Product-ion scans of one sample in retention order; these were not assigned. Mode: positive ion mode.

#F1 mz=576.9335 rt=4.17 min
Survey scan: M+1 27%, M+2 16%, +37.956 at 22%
-----
136.9344 [28]
176.8691 [57]
281.0128 [1000]
282.0101 [86]
282.1352 [86]
283.0045 [640]
318.9495 [86]
318.9671 [57]
320.9629 [57]
380.9889 [57]
-----

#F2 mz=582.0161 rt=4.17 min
-----
136.9328 [70]
234.9197 [105]
236.9053 [70]
241.9913 [450]
242.0154 [104]
281.0104 [1000]
318.9596 [35]
332.8863 [35]
484.0585 [35]
-----

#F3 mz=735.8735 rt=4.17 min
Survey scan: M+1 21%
-----
234.9240 [185]
236.9097 [185]
241.9935 [1000]
242.9979 [185]
243.9868 [769]
339.9691 [414]
341.9774 [514]
437.9351 [281]
439.9488 [938]
441.9494 [714]
-----

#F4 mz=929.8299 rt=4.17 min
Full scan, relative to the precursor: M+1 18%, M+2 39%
-----
437.9468 [736]
439.9547 [723]
528.8265 [214]
535.9271 [268]
537.9231 [267]
633.8632 [265]
633.8950 [458]
635.9026 [1000]
731.8856 [214]
733.8676 [302]
-----

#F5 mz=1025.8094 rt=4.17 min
-----
242.0001 [94]
332.8812 [94]
437.9498 [331]
437.9674 [266]
528.8717 [141]
535.9076 [234]
626.8177 [141]
626.8389 [188]
633.9163 [965]
731.8818 [1000]
-----

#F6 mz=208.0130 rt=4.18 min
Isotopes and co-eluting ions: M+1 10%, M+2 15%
-----
58.0710 [1000]
60.0820 [1000]
104.0987 [500]
105.1047 [500]
121.0925 [500]
-----

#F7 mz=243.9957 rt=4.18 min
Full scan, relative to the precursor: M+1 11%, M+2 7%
-----
40.9608 [1000]
-----

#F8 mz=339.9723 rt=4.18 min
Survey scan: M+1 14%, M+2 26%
-----
136.9410 [28]
241.9957 [1000]
-----

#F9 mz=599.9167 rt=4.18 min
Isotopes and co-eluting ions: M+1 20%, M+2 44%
-----
136.9426 [132]
178.8687 [17]
208.0099 [1000]
234.9218 [190]
236.9140 [17]
305.8659 [17]
305.9864 [379]
332.8889 [22]
332.9068 [28]
403.9674 [65]
-----

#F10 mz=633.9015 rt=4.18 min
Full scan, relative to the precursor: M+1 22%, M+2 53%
-----
136.9410 [38]
234.9175 [90]
241.9957 [1000]
332.9043 [12]
339.9742 [156]
437.9468 [50]
-----

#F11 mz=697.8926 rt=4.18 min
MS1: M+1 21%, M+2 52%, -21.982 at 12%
-----
136.9426 [74]
138.9330 [10]
176.8710 [20]
208.0119 [483]
234.9175 [277]
305.0334 [15]
305.9913 [1000]
332.8940 [265]
403.9618 [929]
501.9328 [25]
-----

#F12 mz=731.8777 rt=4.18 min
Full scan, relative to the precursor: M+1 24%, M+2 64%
-----
136.9410 [17]
234.9132 [95]
241.9957 [960]
332.8966 [116]
339.9716 [456]
437.9468 [1000]
535.9108 [32]
-----

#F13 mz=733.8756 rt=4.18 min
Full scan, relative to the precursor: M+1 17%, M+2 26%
-----
234.9197 [139]
236.9183 [87]
241.9979 [1000]
243.9956 [397]
332.8863 [79]
334.8891 [107]
339.9716 [469]
341.9749 [525]
437.9498 [736]
439.9518 [892]
-----

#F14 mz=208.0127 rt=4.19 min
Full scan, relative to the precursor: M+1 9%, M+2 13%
-----
104.1017 [250]
105.1006 [250]
105.1164 [1000]
121.0819 [250]
-----

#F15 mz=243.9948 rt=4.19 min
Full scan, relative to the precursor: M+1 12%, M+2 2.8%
-----
40.9627 [1000]
-----

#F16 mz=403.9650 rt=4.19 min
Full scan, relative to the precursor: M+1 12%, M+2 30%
-----
136.9445 [77]
208.0143 [1000]
-----

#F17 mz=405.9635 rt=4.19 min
-----
40.9609 [87]
94.9279 [53]
136.9396 [74]
138.9398 [83]
176.8731 [21]
208.0122 [1000]
209.0106 [32]
209.9360 [21]
210.0093 [629]
211.8297 [11]
-----

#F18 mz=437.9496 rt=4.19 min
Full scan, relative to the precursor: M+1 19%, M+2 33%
-----
136.9396 [37]
241.9983 [1000]
-----

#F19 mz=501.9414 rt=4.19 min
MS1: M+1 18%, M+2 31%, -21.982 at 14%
-----
136.9412 [104]
208.0122 [1000]
234.9136 [18]
241.9961 [12]
305.9844 [33]
-----

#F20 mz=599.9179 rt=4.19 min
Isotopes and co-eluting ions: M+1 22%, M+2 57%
-----
136.9379 [102]
208.0122 [1000]
234.9157 [153]
305.9868 [369]
332.8920 [17]
403.9596 [47]
-----

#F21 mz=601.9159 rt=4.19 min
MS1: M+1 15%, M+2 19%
-----
136.9412 [151]
138.9382 [88]
208.0163 [1000]
210.0154 [514]
234.9179 [155]
236.9100 [127]
305.9918 [286]
307.9910 [332]
334.8794 [34]
405.9645 [78]
-----

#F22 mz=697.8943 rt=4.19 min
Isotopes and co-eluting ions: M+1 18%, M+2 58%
-----
136.9429 [41]
208.0122 [480]
234.9179 [237]
305.9918 [988]
332.8946 [191]
403.9681 [1000]
501.9588 [36]
-----

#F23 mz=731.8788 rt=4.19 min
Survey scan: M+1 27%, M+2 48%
-----
136.9363 [17]
234.9157 [113]
241.9961 [832]
306.0065 [10]
332.8971 [133]
339.9774 [500]
403.9624 [13]
430.8715 [13]
437.9505 [1000]
535.9344 [33]
-----

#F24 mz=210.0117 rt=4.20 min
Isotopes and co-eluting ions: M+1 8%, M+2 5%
-----
40.9627 [1000]
-----

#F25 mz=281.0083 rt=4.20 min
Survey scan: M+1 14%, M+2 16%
-----
281.0085 [1000]
-----

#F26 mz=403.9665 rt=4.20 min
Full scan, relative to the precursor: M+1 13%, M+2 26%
-----
136.9396 [81]
208.0143 [1000]
-----

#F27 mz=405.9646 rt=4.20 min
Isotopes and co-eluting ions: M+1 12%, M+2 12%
-----
40.9591 [97]
94.9307 [17]
136.9379 [81]
138.9382 [76]
208.0163 [1000]
209.0025 [11]
209.0187 [23]
209.9299 [11]
210.0133 [880]
-----

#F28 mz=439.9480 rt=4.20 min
-----
40.9627 [67]
136.9363 [31]
138.9382 [31]
208.0122 [20]
210.0072 [20]
241.2512 [31]
242.0026 [832]
242.9939 [41]
243.2393 [20]
243.9982 [1000]
-----

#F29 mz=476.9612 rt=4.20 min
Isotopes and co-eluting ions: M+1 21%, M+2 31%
-----
136.9412 [14]
208.0183 [85]
210.0133 [99]
281.0062 [1000]
318.9450 [14]
318.9601 [18]
-----

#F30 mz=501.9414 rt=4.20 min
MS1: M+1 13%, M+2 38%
-----
136.9412 [88]
208.0122 [1000]
234.9200 [33]
305.9868 [38]
-----

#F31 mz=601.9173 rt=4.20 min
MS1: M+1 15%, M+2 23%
-----
136.9412 [92]
138.9332 [35]
208.0143 [1000]
210.0113 [389]
234.9136 [104]
236.9144 [103]
305.9918 [340]
307.9910 [247]
403.9653 [25]
405.9730 [59]
-----

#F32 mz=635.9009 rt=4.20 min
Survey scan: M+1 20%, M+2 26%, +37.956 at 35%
-----
136.9412 [71]
234.9136 [87]
236.9230 [98]
241.9961 [1000]
243.9938 [575]
339.9644 [260]
341.9728 [120]
437.9563 [45]
439.9436 [137]
439.9701 [45]
-----

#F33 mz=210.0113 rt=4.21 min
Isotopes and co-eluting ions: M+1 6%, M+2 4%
-----
40.9636 [1000]
-----

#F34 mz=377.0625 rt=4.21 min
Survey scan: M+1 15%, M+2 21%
-----
109.9141 [40]
136.9427 [20]
178.8763 [40]
178.8838 [20]
178.9440 [20]
180.8551 [20]
180.8797 [20]
208.0140 [1000]
-----

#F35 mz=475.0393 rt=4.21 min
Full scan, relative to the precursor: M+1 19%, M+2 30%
-----
208.0160 [1000]
-----

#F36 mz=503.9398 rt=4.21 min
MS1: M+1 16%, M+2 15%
-----
136.9460 [65]
138.9380 [60]
176.8729 [21]
208.0140 [1000]
210.0110 [508]
234.9133 [26]
236.9162 [43]
306.0012 [21]
307.9807 [26]
308.0029 [34]
-----

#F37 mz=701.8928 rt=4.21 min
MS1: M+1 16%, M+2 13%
-----
208.0099 [401]
210.0090 [355]
236.9162 [303]
305.9864 [499]
307.9906 [724]
309.9790 [248]
334.8892 [302]
403.9704 [248]
405.9640 [1000]
407.9568 [518]
-----

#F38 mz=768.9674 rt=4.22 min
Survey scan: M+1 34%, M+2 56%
-----
208.0160 [312]
234.9197 [57]
305.9913 [542]
332.8992 [38]
377.0577 [697]
403.9675 [639]
474.7974 [26]
475.0394 [1000]
501.9360 [47]
572.9980 [118]
-----

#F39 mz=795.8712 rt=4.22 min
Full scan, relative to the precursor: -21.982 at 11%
-----
208.0140 [94]
234.9262 [44]
305.9864 [182]
332.8941 [175]
403.9647 [1000]
430.8709 [35]
430.8913 [31]
501.9455 [228]
528.8525 [25]
599.9278 [190]
-----

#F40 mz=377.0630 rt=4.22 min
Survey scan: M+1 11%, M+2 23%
-----
109.9112 [13]
136.9361 [27]
178.8669 [13]
180.8778 [27]
207.9714 [13]
208.0160 [1000]
-----

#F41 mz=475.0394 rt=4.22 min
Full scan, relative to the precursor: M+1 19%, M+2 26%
-----
208.0140 [1000]
-----

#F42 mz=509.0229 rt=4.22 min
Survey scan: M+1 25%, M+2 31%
-----
114.8943 [47]
116.8927 [24]
136.9361 [40]
138.9413 [16]
208.0140 [326]
212.8635 [16]
212.8758 [16]
234.9090 [24]
241.2465 [16]
241.9979 [1000]
-----

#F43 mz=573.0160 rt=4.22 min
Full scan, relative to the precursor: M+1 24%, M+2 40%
-----
136.9361 [15]
178.8707 [15]
207.9694 [14]
208.0099 [1000]
278.9531 [15]
305.9913 [93]
377.0659 [102]
-----

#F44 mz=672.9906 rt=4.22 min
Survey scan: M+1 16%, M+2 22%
-----
208.0140 [1000]
210.0130 [413]
281.0081 [910]
305.9987 [349]
307.9906 [270]
377.0577 [557]
378.9920 [259]
379.0659 [496]
476.9739 [149]
477.0353 [236]
-----

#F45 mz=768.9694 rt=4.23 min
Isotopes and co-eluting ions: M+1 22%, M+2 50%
-----
208.0140 [369]
234.9197 [54]
305.9889 [500]
332.8890 [53]
377.0631 [669]
403.9704 [884]
475.0486 [1000]
501.9581 [45]
573.0148 [124]
670.9983 [26]
-----

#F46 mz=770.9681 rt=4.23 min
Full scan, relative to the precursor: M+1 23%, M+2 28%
-----
208.0201 [486]
305.9987 [598]
307.9980 [458]
377.0604 [523]
379.0659 [498]
403.9619 [604]
405.9696 [783]
475.0363 [827]
476.9739 [416]
477.0476 [1000]
-----

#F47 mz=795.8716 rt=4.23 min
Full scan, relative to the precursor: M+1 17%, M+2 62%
-----
208.0120 [113]
234.9219 [80]
305.9962 [284]
332.8967 [313]
403.9619 [1000]
430.8593 [69]
501.9392 [324]
528.8589 [45]
528.8815 [23]
599.9175 [257]
-----

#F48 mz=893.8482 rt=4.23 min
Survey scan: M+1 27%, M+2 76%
-----
208.0079 [71]
234.9176 [79]
305.9766 [119]
332.8992 [385]
403.9647 [887]
430.8738 [98]
501.9423 [516]
528.8460 [219]
599.9175 [1000]
697.9153 [191]
-----

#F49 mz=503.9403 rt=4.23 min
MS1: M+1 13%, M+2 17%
-----
136.9409 [167]
138.9395 [82]
176.8745 [58]
208.0097 [1000]
209.0101 [25]
210.0088 [747]
234.9152 [32]
236.9225 [41]
305.9959 [32]
307.9878 [49]
-----

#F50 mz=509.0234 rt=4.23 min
-----
112.8922 [22]
114.8912 [37]
116.8895 [37]
136.9392 [50]
138.9362 [30]
208.0117 [343]
210.0067 [22]
212.8714 [15]
236.9052 [15]
241.9977 [1000]
-----

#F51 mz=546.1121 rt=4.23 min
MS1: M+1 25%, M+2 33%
-----
208.0138 [1000]
241.9933 [18]
242.0086 [18]
377.0627 [37]
-----

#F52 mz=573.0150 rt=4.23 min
-----
136.9425 [14]
178.8724 [10]
208.0117 [1000]
234.9173 [10]
305.9886 [97]
377.0600 [140]
-----

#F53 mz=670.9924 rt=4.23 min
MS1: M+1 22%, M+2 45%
-----
136.9392 [16]
178.8724 [13]
208.0138 [1000]
234.9173 [30]
305.9935 [460]
332.8886 [11]
377.0627 [650]
403.9586 [87]
475.0297 [159]
-----

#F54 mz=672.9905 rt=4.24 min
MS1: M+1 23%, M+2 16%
-----
208.0138 [1000]
210.0027 [519]
281.0126 [443]
305.9812 [392]
307.9878 [467]
377.0627 [431]
378.9807 [165]
379.0601 [328]
405.9579 [154]
477.0317 [159]
-----

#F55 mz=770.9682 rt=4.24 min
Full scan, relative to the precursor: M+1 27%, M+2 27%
-----
208.0097 [498]
305.9836 [401]
307.9927 [312]
377.0655 [609]
379.0601 [383]
403.9728 [434]
405.9636 [730]
475.0297 [657]
476.9796 [219]
477.0348 [1000]
-----

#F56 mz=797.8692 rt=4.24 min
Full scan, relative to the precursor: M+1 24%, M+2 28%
-----
208.0178 [129]
305.9984 [437]
307.9828 [205]
332.9040 [234]
334.8863 [308]
403.9671 [999]
405.9636 [1000]
501.9387 [174]
503.9430 [332]
601.9286 [270]
-----

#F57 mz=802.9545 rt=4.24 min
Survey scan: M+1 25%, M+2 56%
-----
208.0158 [147]
241.9911 [323]
305.9935 [184]
339.9714 [114]
339.9895 [136]
403.9756 [173]
411.0360 [380]
437.9494 [408]
509.0219 [1000]
607.0176 [104]
-----

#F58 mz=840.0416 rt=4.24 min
-----
208.0057 [293]
305.9886 [212]
377.0600 [581]
403.9615 [254]
475.0327 [1000]
546.1113 [794]
573.0009 [143]
644.0749 [215]
742.0360 [119]
742.0705 [115]
-----

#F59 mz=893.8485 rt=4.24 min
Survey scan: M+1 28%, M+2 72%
-----
208.0036 [66]
305.9984 [118]
332.8938 [293]
403.9643 [1000]
430.8676 [122]
501.9418 [556]
528.8487 [189]
599.9169 [868]
697.8737 [162]
697.9146 [193]
-----

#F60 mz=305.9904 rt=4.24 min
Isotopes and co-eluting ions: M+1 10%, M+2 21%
-----
109.9199 [20]
136.9376 [41]
189.9098 [20]
207.9753 [40]
208.0158 [1000]
-----

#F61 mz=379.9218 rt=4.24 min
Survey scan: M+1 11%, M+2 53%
-----
40.9617 [104]
112.8937 [462]
192.8569 [104]
207.9793 [68]
208.0097 [1000]
209.0162 [69]
210.0067 [138]
210.0271 [35]
211.0119 [104]
282.0193 [104]
-----

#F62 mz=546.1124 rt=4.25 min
-----
208.0138 [1000]
377.0627 [38]
377.0818 [21]
-----

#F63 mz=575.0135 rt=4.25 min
-----
176.8876 [29]
208.0138 [1000]
209.0121 [38]
210.0108 [415]
281.0102 [208]
305.9836 [57]
305.9984 [58]
307.9903 [65]
377.0546 [132]
379.0573 [165]
-----

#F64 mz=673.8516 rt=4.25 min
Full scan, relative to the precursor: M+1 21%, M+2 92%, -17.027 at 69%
-----
208.0138 [1000]
209.0182 [190]
210.0088 [303]
305.9959 [393]
308.8540 [330]
377.0491 [246]
378.0594 [230]
379.9306 [616]
380.0648 [172]
403.9643 [215]
-----

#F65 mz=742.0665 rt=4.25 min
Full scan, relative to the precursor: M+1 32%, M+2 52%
-----
178.8686 [16]
208.0138 [498]
234.9195 [16]
305.9959 [186]
375.8794 [24]
377.0627 [1000]
403.9728 [65]
447.9128 [16]
475.0419 [282]
546.1047 [227]
-----

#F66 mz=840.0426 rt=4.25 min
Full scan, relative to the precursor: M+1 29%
-----
208.0117 [245]
305.9886 [142]
377.0627 [499]
403.9699 [187]
475.0450 [1000]
546.1047 [552]
573.0244 [140]
644.0784 [223]
671.0085 [36]
742.0743 [93]
-----

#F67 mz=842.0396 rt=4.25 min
-----
208.0158 [285]
305.9935 [224]
377.0627 [549]
379.0518 [402]
475.0419 [665]
477.0379 [1000]
546.1179 [400]
548.0472 [241]
548.0998 [512]
646.1057 [337]
-----

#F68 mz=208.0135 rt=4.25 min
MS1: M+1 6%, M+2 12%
-----
104.1101 [1000]
105.1076 [500]
120.0771 [500]
121.0801 [500]
149.0675 [500]
-----

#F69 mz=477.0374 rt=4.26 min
-----
40.9626 [45]
94.9319 [40]
176.8746 [16]
207.9713 [20]
207.9814 [14]
208.0159 [1000]
209.0203 [63]
209.9742 [14]
210.0129 [974]
281.0056 [267]
-----

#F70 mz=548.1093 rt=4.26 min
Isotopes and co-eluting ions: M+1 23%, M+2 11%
-----
136.9377 [18]
208.0118 [1000]
209.0142 [57]
209.9742 [34]
210.0129 [633]
280.1347 [18]
281.0080 [596]
377.0629 [36]
379.0328 [27]
379.0575 [36]
-----

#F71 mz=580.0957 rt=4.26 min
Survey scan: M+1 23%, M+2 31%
-----
207.9774 [35]
208.0118 [649]
210.0129 [36]
241.9978 [1000]
281.0009 [18]
283.0067 [18]
283.9460 [18]
377.0602 [36]
383.9044 [18]
411.0476 [55]
-----

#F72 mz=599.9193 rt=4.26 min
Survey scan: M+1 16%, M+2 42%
-----
136.9409 [106]
208.0159 [1000]
234.9174 [164]
305.9862 [354]
332.8990 [18]
403.9673 [63]
-----

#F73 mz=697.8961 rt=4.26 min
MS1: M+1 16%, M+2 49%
-----
136.9409 [31]
207.9794 [10]
208.0139 [476]
234.9174 [207]
305.9911 [895]
332.8965 [224]
402.7340 [11]
403.9645 [1000]
501.9357 [48]
-----

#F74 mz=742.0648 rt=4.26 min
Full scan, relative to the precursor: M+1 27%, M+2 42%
-----
136.9442 [11]
176.8709 [11]
207.9754 [22]
208.0159 [742]
305.9911 [216]
377.0602 [1000]
403.9701 [58]
475.0452 [288]
546.1147 [257]
644.0538 [17]
-----

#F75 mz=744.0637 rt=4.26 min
-----
208.0159 [844]
210.0129 [376]
305.9887 [249]
307.9830 [210]
377.0656 [828]
379.0602 [1000]
475.0513 [262]
477.0442 [325]
548.1263 [260]
548.1395 [199]
-----

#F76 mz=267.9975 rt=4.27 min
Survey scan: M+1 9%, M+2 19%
-----
91.0565 [1000]
114.8882 [1000]
-----

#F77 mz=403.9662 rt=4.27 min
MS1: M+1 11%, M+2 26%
-----
136.9360 [65]
208.0139 [1000]
-----

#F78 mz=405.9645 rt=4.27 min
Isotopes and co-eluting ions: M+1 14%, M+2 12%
-----
40.9608 [155]
94.9291 [187]
136.9409 [91]
138.9346 [132]
176.8709 [60]
208.0118 [1000]
209.0163 [36]
209.9742 [34]
210.0109 [927]
245.9310 [36]
-----

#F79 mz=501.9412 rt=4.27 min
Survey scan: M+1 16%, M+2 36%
-----
136.9426 [161]
207.9814 [40]
208.0098 [1000]
234.9153 [57]
281.0009 [17]
305.9838 [57]
-----

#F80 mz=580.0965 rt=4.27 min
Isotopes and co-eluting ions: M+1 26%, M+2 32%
-----
207.9855 [29]
208.0118 [478]
242.0000 [1000]
377.0629 [19]
377.0847 [11]
411.0562 [31]
-----

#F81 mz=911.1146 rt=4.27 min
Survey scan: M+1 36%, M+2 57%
-----
208.0098 [122]
377.0684 [420]
475.0483 [549]
546.1147 [1000]
573.0078 [92]
644.0823 [419]
715.1599 [260]
742.0593 [297]
813.1425 [270]
813.1745 [226]
-----

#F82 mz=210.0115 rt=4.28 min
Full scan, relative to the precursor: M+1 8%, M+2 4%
-----
40.8396 [39]
40.8602 [20]
40.9609 [1000]
-----

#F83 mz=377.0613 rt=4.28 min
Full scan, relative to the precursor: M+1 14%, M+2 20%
-----
207.9837 [131]
208.0100 [1000]
-----

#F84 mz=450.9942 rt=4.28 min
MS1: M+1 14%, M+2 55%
-----
112.8938 [248]
190.0283 [18]
207.9776 [111]
208.0141 [1000]
280.9965 [36]
281.0154 [18]
282.0033 [36]
282.0221 [54]
320.0223 [18]
-----

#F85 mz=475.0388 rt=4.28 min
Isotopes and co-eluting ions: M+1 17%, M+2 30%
-----
207.9796 [38]
208.0161 [1000]
261.9196 [23]
-----

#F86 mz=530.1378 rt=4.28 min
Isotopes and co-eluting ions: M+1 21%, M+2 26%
-----
191.9801 [11]
191.9995 [11]
192.0170 [21]
192.0404 [161]
207.9675 [62]
207.9857 [107]
208.0161 [1000]
360.9945 [22]
361.0078 [22]
361.0852 [63]
-----

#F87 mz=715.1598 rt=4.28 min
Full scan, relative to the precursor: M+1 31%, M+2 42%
-----
207.9857 [80]
208.0141 [657]
375.8882 [19]
376.9624 [18]
377.0606 [1000]
546.0399 [18]
546.1154 [239]
546.1745 [18]
-----

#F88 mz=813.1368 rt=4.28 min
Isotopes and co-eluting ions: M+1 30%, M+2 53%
-----
207.9776 [108]
208.0080 [473]
305.9890 [109]
377.0579 [1000]
474.9845 [108]
475.0243 [333]
544.4091 [54]
546.1121 [957]
644.0938 [109]
715.1494 [109]
-----

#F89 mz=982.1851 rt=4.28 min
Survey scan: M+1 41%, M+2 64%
-----
208.0100 [68]
377.0197 [67]
377.0742 [246]
475.0580 [145]
546.1023 [1000]
644.1151 [152]
715.1569 [564]
813.1594 [643]
884.1481 [136]
884.1899 [397]
-----

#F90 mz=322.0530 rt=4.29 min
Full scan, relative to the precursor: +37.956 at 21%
-----
114.8808 [1000]
190.0012 [1000]
190.0128 [1000]
-----

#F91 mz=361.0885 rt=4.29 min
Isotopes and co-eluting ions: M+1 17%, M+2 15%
-----
170.0496 [85]
192.0385 [713]
207.9594 [85]
207.9817 [85]
208.0141 [1000]
230.0668 [85]
301.1316 [85]
-----

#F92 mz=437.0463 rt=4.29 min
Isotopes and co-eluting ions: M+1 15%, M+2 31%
-----
96.9235 [96]
114.8883 [96]
205.9661 [96]
207.9736 [455]
208.0040 [1000]
210.0111 [145]
210.0213 [96]
223.9776 [313]
261.9469 [96]
267.9993 [882]
-----

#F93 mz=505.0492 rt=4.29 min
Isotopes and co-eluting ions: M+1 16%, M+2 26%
-----
166.9487 [48]
207.9837 [107]
208.0121 [1000]
-----

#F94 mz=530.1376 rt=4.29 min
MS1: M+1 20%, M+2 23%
-----
191.9995 [23]
192.0424 [141]
207.9736 [55]
208.0121 [1000]
360.0179 [23]
361.0052 [35]
361.0425 [23]
361.0585 [23]
361.0879 [68]
377.0551 [23]
-----

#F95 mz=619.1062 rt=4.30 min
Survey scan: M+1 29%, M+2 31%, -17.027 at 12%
-----
192.0385 [19]
207.9736 [28]
208.0100 [263]
242.9981 [19]
281.0107 [1000]
377.0497 [38]
377.0797 [19]
450.0007 [38]
450.0454 [81]
450.0573 [48]
-----

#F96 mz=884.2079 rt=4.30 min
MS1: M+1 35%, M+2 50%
-----
207.9695 [36]
207.9817 [18]
208.0202 [159]
281.0036 [18]
377.0333 [238]
377.0606 [405]
546.0202 [36]
546.1121 [1000]
546.1745 [52]
715.1344 [205]
-----

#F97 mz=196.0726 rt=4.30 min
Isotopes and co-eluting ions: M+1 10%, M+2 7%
-----
196.0611 [1000]
-----

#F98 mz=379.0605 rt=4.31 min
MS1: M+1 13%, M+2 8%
-----
40.9609 [196]
207.9776 [283]
208.0100 [375]
209.0185 [39]
209.9724 [194]
210.0070 [1000]
281.0012 [39]
281.0153 [78]
321.1293 [39]
-----

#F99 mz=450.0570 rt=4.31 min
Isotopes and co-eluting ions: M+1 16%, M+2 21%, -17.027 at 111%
-----
204.8946 [23]
207.9715 [47]
208.0120 [94]
208.0222 [23]
208.0303 [23]
210.0172 [47]
210.9489 [23]
245.9378 [23]
280.9965 [1000]
285.1742 [23]
-----

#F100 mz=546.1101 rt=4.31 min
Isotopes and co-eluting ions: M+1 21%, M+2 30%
-----
207.9776 [137]
208.0161 [1000]
377.0114 [12]
377.0251 [16]
377.0660 [58]
-----

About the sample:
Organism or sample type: Homo sapiens
Instrument: ABI Sciex 6600 TripleTOF
Strain: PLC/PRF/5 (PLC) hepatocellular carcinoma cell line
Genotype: circLARP2 knockout
Material: Cultured cells
This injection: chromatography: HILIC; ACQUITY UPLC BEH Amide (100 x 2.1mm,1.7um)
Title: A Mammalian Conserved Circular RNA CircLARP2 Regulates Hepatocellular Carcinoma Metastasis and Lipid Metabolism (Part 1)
